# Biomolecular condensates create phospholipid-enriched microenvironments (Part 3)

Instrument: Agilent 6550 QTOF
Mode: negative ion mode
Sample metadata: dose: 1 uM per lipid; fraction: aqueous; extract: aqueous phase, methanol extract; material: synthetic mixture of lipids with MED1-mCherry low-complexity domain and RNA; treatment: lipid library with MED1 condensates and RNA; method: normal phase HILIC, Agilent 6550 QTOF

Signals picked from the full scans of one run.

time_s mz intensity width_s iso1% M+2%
513 196.977 5.2e4 10 - -
514 178.072 9.1e4 14 13 -
515 96.961 4.2e6 49 - -
515 59.014 2.0e6 256 - -
516 255.233 2.3e5 276 18 -
516 233.155 2.2e5 187 17 -
516 292.946 1.7e5 89 - -
516 98.957 1.7e5 51 - -
516 329.029 1.2e5 11 - -
516 227.202 7.2e4 275 18 -
516 277.181 4.9e4 118 - -
516 269.248 4.9e4 272 19 -
517 223.134 2.9e5 163 15 -
517 283.264 2.4e5 277 19 -
517 270.925 1.0e5 53 12 18
517 231.062 4.9e4 12 - -
518 239.129 6.9e4 138 - -
518 351.220 4.6e4 108 - -
520 379.252 5.2e4 110 29 -
521 155.002 2.7e5 191 - -
524 420.002 1.1e5 13 19 15
525 360.036 5.1e6 13 10 6
525 361.994 1.8e5 13 23 8
525 438.013 1.5e5 13 22 14
526 187.072 5.9e4 15 - -
526 284.049 4.4e4 12 - -
527 262.069 7.9e6 14 8 2
527 218.079 2.8e5 15 9 -
527 340.045 9.5e4 15 19 -
528 322.034 8.3e4 14 - -
532 234.923 1.0e5 94 - -
533 132.031 4.8e5 15 6 -
533 99.009 5.0e4 181 - -
535 203.068 8.9e4 15 - -
538 374.981 4.9e4 9 - -
539 131.035 5.6e4 81 - -
539 175.995 4.4e4 12 - -
540 352.997 7.4e5 11 13 56
540 356.993 2.9e5 11 14 8
541 252.915 3.5e5 53 - -
541 229.046 6.6e4 10 - -
541 252.015 4.6e4 119 - -
541 60.017 4.3e4 236 - -
543 145.044 4.6e4 7 - -
544 254.912 4.7e4 53 - -
548 347.004 1.9e6 12 14 38
548 172.999 2.9e5 12 14 -
548 173.997 1.2e5 13 19 -
548 350.998 1.1e5 12 - -
548 695.013 7.6e4 9 36 82
548 639.092 6.8e4 10 27 46
548 370.984 4.6e4 14 - -
549 368.988 1.1e5 14 - -
549 351.049 5.3e4 25 - -
551 389.007 9.0e4 9 - -
552 335.048 7.2e5 24 12 3
552 315.042 6.0e5 26 13 -
552 542.950 1.0e5 15 24 51
553 343.995 3.0e5 23 16 4
553 340.001 2.5e5 21 26 15
553 172.958 2.3e5 111 - -
553 194.906 1.8e5 48 - -
553 344.038 4.3e4 118 - -
554 291.084 5.1e6 29 10 2
554 319.115 5.6e5 19 14 2
554 243.088 2.2e5 7 12 -
554 293.176 1.5e5 102 19 -
554 336.898 9.7e4 11 23 19
554 241.144 9.7e4 180 - -
554 323.187 7.6e4 97 22 33
554 185.082 6.4e4 114 - -
554 311.902 5.5e4 77 - -
554 350.915 4.9e4 11 24 27
554 405.158 4.6e4 47 28 -
554 312.900 4.4e4 75 - -
554 145.039 4.3e4 15 - -
555 232.925 7.4e5 90 - -
555 309.171 4.7e5 90 18 6
555 292.892 3.2e5 79 - -
555 310.902 2.5e5 77 - -
555 246.940 1.5e5 81 - -
555 233.925 1.2e5 92 - -
555 157.062 9.0e4 10 - -
555 170.082 8.6e4 29 - -
555 370.868 7.3e4 9 30 23
555 293.891 6.7e4 79 - -
555 294.890 5.4e4 77 16 -
555 483.135 4.7e4 9 29 -
556 330.094 1.2e5 11 17 -
556 115.921 1.2e5 182 - -
556 130.945 8.0e4 183 - -
557 116.928 1.2e5 104 - -
558 100.934 5.0e4 180 - -
560 351.998 7.8e4 13 - -
561 327.081 1.2e5 27 - -
561 289.115 7.8e4 13 - -
562 403.067 8.7e5 18 13 -
563 383.076 2.4e5 26 - -
563 365.064 5.6e4 26 - -
565 405.025 4.0e5 26 24 8
565 653.108 4.7e4 11 - -
566 305.102 2.4e7 28 19 3
566 611.205 4.1e5 13 25 -
566 273.073 2.9e5 28 12 -
566 191.020 1.6e5 10 - -
566 633.187 1.6e5 11 25 -
566 384.078 4.3e4 26 - -
571 589.160 6.6e4 10 - -
574 261.074 7.9e6 14 11 2
574 359.040 2.1e5 13 16 -
574 339.049 7.5e4 13 - -
575 360.999 7.1e4 13 - -
575 321.038 5.5e4 13 - -
579 389.051 1.8e5 11 15 -
579 194.906 9.7e4 15 - -
579 605.156 5.7e4 9 - -
580 145.039 1.4e5 12 - -
580 292.892 1.2e5 15 - -
580 313.065 6.8e4 11 - -
580 343.999 6.1e4 19 - -
581 291.085 1.0e7 13 10 -
581 335.047 1.2e5 17 - -
581 310.902 8.5e4 15 - -
581 391.010 6.9e4 11 28 -
581 369.060 6.2e4 10 - -
584 203.067 5.7e4 20 - -
584 604.178 8.3e4 13 - -
587 388.066 2.4e5 14 - -
588 290.101 2.0e7 12 - -
588 581.206 3.1e5 9 26 -
588 603.187 1.9e5 10 - -
588 390.025 1.5e5 13 - -
588 368.076 1.1e5 13 - -
588 246.110 6.9e4 11 - -
588 312.081 6.7e4 15 - -
589 350.065 4.5e4 13 - -
592 215.068 1.4e6 13 9 1
592 314.994 6.9e4 11 - -
592 634.126 4.8e4 7 - -
595 343.021 1.1e5 9 - -
597 344.004 1.3e5 13 19 -
598 307.080 2.9e6 10 11 2
598 233.078 1.4e5 10 - -
598 157.098 1.0e5 11 - -
598 201.088 7.5e4 10 - -
598 385.055 7.1e4 10 - -
599 405.070 1.7e5 11 15 -
599 176.943 1.4e5 11 - -
599 98.965 5.2e4 10 - -
599 447.029 4.5e4 13 - -
601 319.115 1.2e5 18 14 -
601 234.922 6.3e4 17 - -
602 315.041 1.6e5 39 13 -
602 292.892 1.3e5 14 - -
602 310.902 8.8e4 14 - -
602 327.081 5.0e4 14 - -
609 313.065 8.8e4 14 - -
609 333.039 5.5e4 16 - -
610 389.051 2.6e5 12 13 18
610 391.009 2.2e5 12 22 -
610 351.050 2.0e5 14 18 -
610 369.060 1.6e5 15 18 -
611 145.540 4.3e4 26 - -
613 238.892 1.3e5 23 - -
618 313.054 4.5e5 8 24 18
618 919.207 8.8e4 7 58 44
618 289.279 8.5e4 13 - -
618 156.023 5.4e4 8 - -
619 605.147 7.3e5 10 34 20
625 115.921 5.7e4 6 - -
626 293.176 4.8e4 4 - -
626 117.019 4.2e4 6 - -
630 935.186 5.0e4 6 - -
631 329.031 5.1e5 11 11 -
633 621.121 5.9e5 13 23 6
633 951.159 2.8e5 8 35 -
633 1281.195 4.6e4 4 - -
634 913.213 7.3e5 9 35 11
634 164.012 2.5e5 13 13 -
638 291.087 2.5e7 430 - -
638 972.260 1.7e5 8 37 -
638 680.169 8.1e4 6 - -
639 1031.308 5.1e4 4 - -
642 247.094 1.7e5 46 - -
643 292.088 8.2e6 47 17 1
644 605.156 3.2e5 8 23 -
644 313.065 5.8e4 7 - -
649 145.039 5.8e5 14 - -
649 123.044 1.3e5 13 - -
649 145.540 7.5e4 13 - -
651 289.568 5.1e4 8 - -
657 329.031 2.5e5 7 - -
658 233.078 4.9e5 6 10 -
658 215.068 4.4e5 6 - -
659 124.967 7.9e4 23 - -
660 122.970 2.3e6 22 - -
660 123.969 1.1e5 22 - -
661 98.972 1.4e5 38 - -
661 240.908 9.7e4 22 - -
661 320.881 8.1e4 13 - -
661 262.910 5.1e4 14 - -
661 322.877 4.4e4 13 - -
661 242.904 4.2e4 16 - -
662 176.949 6.4e4 62 - -
662 174.953 4.4e4 77 - -
663 313.065 5.1e4 168 - -
664 180.941 2.2e5 24 - -
665 100.968 7.2e4 29 - -
668 286.911 7.7e4 25 - -
671 284.915 1.7e5 28 - -
671 178.945 7.1e4 39 - -
674 238.912 5.6e4 28 - -
674 344.882 4.7e4 28 - -
675 282.919 5.6e4 31 - -
677 342.886 5.5e4 29 39 -
679 283.264 5.4e4 285 - -
681 144.976 6.7e4 50 - -
684 255.233 5.7e4 327 - -
685 291.153 1.6e6 30 - -
687 204.942 7.9e4 49 - -
688 415.063 6.2e4 57 - -
690 606.158 5.0e4 146 - -
693 142.979 5.1e4 57 - -
695 605.156 2.1e5 143 - -
699 202.946 3.0e5 79 - -
699 248.973 2.1e5 398 - -
699 216.962 6.2e4 80 - -
699 203.946 4.8e4 68 - -
705 289.275 4.6e4 8 - -
707 201.949 6.0e4 79 - -
723 157.062 9.1e4 11 - -
724 175.073 2.9e5 11 - -
750 289.275 5.1e4 21 - -
752 391.009 1.4e5 313 - -
755 289.270 5.0e4 8 - -
765 369.061 1.6e5 300 - -
769 351.050 1.9e5 302 - -
786 289.276 5.3e4 7 - -
795 289.282 5.5e4 20 - -
797 333.039 4.9e4 307 - -
825 340.001 4.3e4 297 - -
839 289.279 5.5e4 6 - -
872 473.034 7.0e4 272 - -
874 289.274 5.6e4 7 - -
886 289.271 5.5e4 11 - -
912 389.051 8.5e4 258 - -
933 491.044 4.6e4 243 - -
962 315.042 3.1e5 275 - -
962 288.950 4.6e4 264 - -
971 194.906 1.0e5 229 - -
980 605.155 4.9e4 47 - -
981 289.277 5.3e4 7 - -
995 380.906 5.9e4 136 - -
1004 258.921 5.4e4 178 - -
1005 336.899 7.6e4 181 - -
1007 350.914 6.6e4 139 - -
1013 262.069 6.0e4 333 - -
1017 273.073 1.1e5 355 - -
1024 305.100 7.0e6 116 11 2
1025 290.100 1.9e5 41 - -
1036 343.996 6.2e6 19 11 2
1036 342.000 3.4e5 19 13 -
1036 319.115 1.8e5 33 14 -
1040 171.067 2.4e5 32 10 -
1044 208.935 5.6e4 15 - -
1045 483.136 1.1e5 18 30 14
1045 103.004 4.5e4 20 - -
1046 117.019 2.1e5 20 6 -
1048 61.988 6.6e4 26 - -
1073 1034.991 4.8e4 269 - -
1074 357.029 9.4e4 109 - -
1076 387.026 1.1e5 55 - -
1078 335.047 1.7e5 174 14 -
1078 176.984 4.8e4 108 - -
1080 141.017 5.3e6 95 4 -
1081 223.020 4.1e5 76 - -
1081 439.032 4.5e4 78 - -
1083 305.023 2.9e5 63 10 -
1085 239.129 6.4e4 130 - -
1088 143.022 4.5e4 102 - -
1119 61.988 7.7e4 33 - -
1119 103.004 5.9e4 26 - -
1121 117.019 2.8e5 28 - -
1121 169.018 1.2e5 464 - -
1121 131.035 4.4e4 244 - -
1122 241.145 1.6e5 172 - -
1123 232.979 6.5e4 136 - -
1123 188.973 4.5e4 136 - -
1124 186.974 4.3e5 134 - -
1124 483.135 1.3e5 24 28 14
1124 154.949 1.0e5 146 - -
1124 200.989 1.0e5 126 - -
1124 467.141 4.3e4 22 30 16
1125 172.958 5.7e5 164 - -
1125 208.935 7.1e4 21 - -
1125 174.955 6.0e4 142 - -
1125 187.974 4.7e4 128 - -
1126 173.958 6.1e4 146 - -
1126 168.964 4.2e4 133 - -
1127 123.012 5.4e4 165 - -
1128 94.981 2.7e5 176 - -
1128 108.997 2.2e5 178 - -
1128 76.970 5.6e4 160 - -
1128 116.929 4.7e4 38 - -
1129 155.002 4.2e5 545 - -
1129 185.082 9.7e4 78 11 -
1132 171.067 3.0e5 53 - -
1135 314.068 4.3e4 171 - -
1138 315.042 4.1e5 343 11 -
1138 313.065 3.3e5 189 - -
1138 327.081 7.5e4 174 - -
1140 319.115 2.5e5 83 - -
1141 405.159 5.7e4 83 - -
1151 145.039 3.2e5 151 - -
1158 123.044 5.5e4 157 - -
1163 194.906 9.7e4 362 - -
1165 262.068 6.9e4 156 - -
1172 292.156 1.8e5 11 - -
1185 294.091 5.8e4 193 - -
1187 291.086 2.2e7 226 - -
1197 247.094 7.7e4 206 - -
1202 292.087 3.4e6 199 - -
1209 351.050 4.5e4 157 - -
1221 293.089 5.8e5 204 - -
1235 289.272 4.5e4 8 - -
1308 345.999 4.5e4 204 - -
1312 291.153 1.1e6 36 - -
1322 343.996 1.7e6 206 13 -
1323 342.000 1.0e5 208 - -
1349 154.949 4.9e4 125 - -
1366 441.873 5.3e4 167 - -
1369 338.897 6.6e4 232 - -
1370 272.937 1.8e5 239 - -
1374 292.892 1.2e5 231 - -
1374 286.954 4.8e4 208 - -
1374 482.886 4.5e4 112 - -
1374 336.899 4.1e5 234 - -
1374 232.925 2.7e5 258 - -
1374 379.909 2.1e5 169 - -
1374 588.854 1.0e5 118 48 -
1374 382.904 8.0e4 171 - -
1374 352.912 7.5e4 200 - -
1374 454.888 4.6e4 182 - -
1376 258.921 2.5e5 245 - -
1376 393.925 8.8e4 139 - -
1376 544.847 5.5e4 156 - -
1376 259.921 5.1e4 240 - -
1376 562.857 4.7e4 165 - -
1376 233.925 4.5e4 244 - -
1376 440.873 1.6e5 168 - -
1377 349.918 1.1e5 198 - -
1377 276.932 6.3e4 247 - -
1378 350.915 4.7e5 207 23 -
1378 380.906 4.5e5 171 28 -
1378 484.880 2.7e5 126 37 24
1378 394.921 1.9e5 128 - -
1378 364.930 1.1e5 209 26 -
1378 335.902 1.0e5 221 - -
1378 337.898 1.0e5 220 - -
1378 587.856 8.7e4 116 - -
1378 257.925 6.5e4 239 - -
1378 408.937 4.4e4 138 - -
1379 310.902 8.3e4 276 - -
1379 439.876 7.5e4 174 - -
1379 271.940 4.4e4 215 - -
1380 483.883 1.8e5 129 - -
1380 246.940 1.3e5 254 - -
1380 340.000 6.8e4 146 - -
1380 498.895 6.2e4 104 45 30
1380 292.946 4.9e4 268 - -
1380 260.919 4.7e4 250 - -
1383 692.828 4.4e4 113 - -
1383 497.898 4.3e4 105 - -
1384 316.944 6.2e4 145 - -
1385 302.929 7.9e4 154 - -
1385 395.921 5.5e4 125 - -
1395 487.050 7.9e4 254 - -
1397 505.061 5.6e4 252 - -
1410 290.100 2.7e5 169 - -
1414 273.073 1.6e5 349 - -
1417 306.103 2.3e6 149 17 -
1424 305.101 1.8e7 198 - -
1429 611.205 8.8e4 113 - -
1474 292.088 1.5e6 89 - -
1477 293.089 2.8e5 91 - -
1484 291.085 1.4e7 93 - -
1484 138.988 6.7e4 544 - -
1501 153.003 6.9e4 193 - -
1530 141.017 4.7e5 53 5 -
1539 310.024 4.2e4 20 - -
1551 156.991 5.7e5 6 6 9
1551 329.039 1.7e5 7 14 11
1551 343.055 1.1e5 7 - -
1551 251.093 5.3e4 17 17 -
1551 366.995 4.7e4 5 - -
1553 237.058 4.9e4 19 - -
1569 237.059 4.4e4 23 - -
